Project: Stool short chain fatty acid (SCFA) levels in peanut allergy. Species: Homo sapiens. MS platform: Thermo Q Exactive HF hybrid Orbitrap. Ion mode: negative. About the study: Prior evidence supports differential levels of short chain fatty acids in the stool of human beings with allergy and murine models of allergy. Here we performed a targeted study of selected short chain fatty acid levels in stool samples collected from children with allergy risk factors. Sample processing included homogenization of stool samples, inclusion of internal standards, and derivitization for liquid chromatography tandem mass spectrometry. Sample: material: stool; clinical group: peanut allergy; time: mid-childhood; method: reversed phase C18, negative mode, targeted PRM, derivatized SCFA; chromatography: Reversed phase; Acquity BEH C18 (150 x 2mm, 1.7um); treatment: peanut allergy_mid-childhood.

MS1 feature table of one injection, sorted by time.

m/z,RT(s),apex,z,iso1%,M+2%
308.916,294,6.8e3,-,-,-
319.888,294,6.2e3,-,-,-
180.923,295,2.2e4,-,-,-
258.819,295,6.2e3,-,-,-
174.828,295,6.2e3,-,-,-
181.931,295,5.5e3,-,-,-
252.884,295,5.5e3,-,-,-
187.097,295,5.4e3,-,-,-
320.865,295,5.2e3,-,-,-
368.890,295,5.2e3,-,-,-
200.919,295,8.4e3,-,-,-
291.008,295,6.5e3,-,-,-
206.939,295,5.5e3,-,-,-
255.951,295,5.4e3,-,-,-
167.020,295,6.2e3,-,-,-
278.853,295,6.0e3,-,-,-
219.008,296,6.6e3,-,-,-
255.882,296,5.5e3,-,-,-
177.940,296,5.1e3,-,-,-
316.849,296,6.5e3,-,-,-
262.892,296,6.1e3,-,-,-
351.901,296,5.9e3,-,-,-
276.880,296,5.4e3,-,-,-
239.129,296,5.4e3,-,-,-
175.941,297,6.7e3,-,-,-
191.867,297,5.2e3,-,-,-
256.955,297,5.5e3,-,-,-
218.869,297,5.4e3,-,-,-
238.870,297,5.2e3,-,-,-
357.858,297,6.9e3,-,-,-
191.931,297,5.9e3,-,-,-
332.847,297,5.5e3,-,-,-
195.927,297,5.3e3,-,-,-
222.916,297,7.2e3,-,-,-
308.998,298,8.3e3,-,-,-
288.937,298,7.0e3,-,-,-
354.896,298,6.2e3,-,-,-
180.923,298,2.2e4,-,-,-
399.920,298,1.6e4,-,-,-
372.903,298,5.7e3,-,-,-
186.113,298,2.4e4,-,-,-
353.857,298,8.0e3,-,-,-
253.904,298,6.2e3,-,-,-
429.860,299,6.4e3,-,-,-
299.828,299,5.9e3,-,-,-
329.937,299,5.9e3,-,-,-
279.074,299,5.8e3,-,-,-
174.997,299,5.3e3,-,-,-
240.903,299,7.3e3,-,-,-
230.914,299,6.5e3,-,-,-
225.846,299,5.2e3,-,-,-
255.951,299,5.1e3,-,-,-
175.924,299,8.1e3,-,-,-
276.922,299,6.0e3,-,-,-
216.919,299,5.9e3,-,-,-
248.887,299,5.4e3,-,-,-
167.020,299,5.2e3,-,-,-
243.124,300,2.4e4,-,-,-
270.056,300,2.2e4,-,-,-
180.923,300,2.0e4,-,-,-
194.937,300,5.3e3,-,-,-
336.891,300,6.3e3,-,-,-
200.890,300,5.8e3,-,-,-
181.947,300,5.3e3,-,-,-
294.986,300,6.1e3,-,-,-
197.056,300,5.3e3,-,-,-
235.862,300,2.3e4,-,-,-
174.997,301,5.8e3,-,-,-
186.933,301,5.6e3,-,-,-
234.872,301,5.5e3,-,-,-
389.892,301,5.1e3,-,-,-
265.887,301,7.9e3,-,-,-
199.936,301,6.1e3,-,-,-
160.982,301,6.0e3,-,-,-
255.858,301,5.9e3,-,-,-
180.923,301,2.5e4,-,-,-
388.892,301,5.5e3,-,-,-
351.901,302,6.4e3,-,-,-
252.884,302,6.3e3,-,-,-
202.918,302,5.3e3,-,-,-
397.826,302,7.0e3,-,-,-
317.007,302,5.8e3,-,-,-
252.996,302,6.7e3,-,-,-
344.822,302,5.6e3,-,-,-
217.884,302,7.1e3,-,-,-
297.901,302,6.0e3,-,-,-
227.901,302,5.5e3,-,-,-
210.983,302,5.3e3,-,-,-
239.129,302,5.3e3,-,-,-
360.105,303,2.0e4,-,-,-
359.853,303,7.4e3,-,-,-
174.828,303,5.7e3,-,-,-
154.014,303,5.2e3,-,-,-
229.144,303,1.1e4,-,-,-
259.910,303,5.9e3,-,-,-
200.933,303,5.8e3,-,-,-
160.915,303,5.4e3,-,-,-
220.950,303,5.3e3,-,-,-
181.917,303,5.2e3,-,-,-
214.048,303,6.4e3,-,-,-
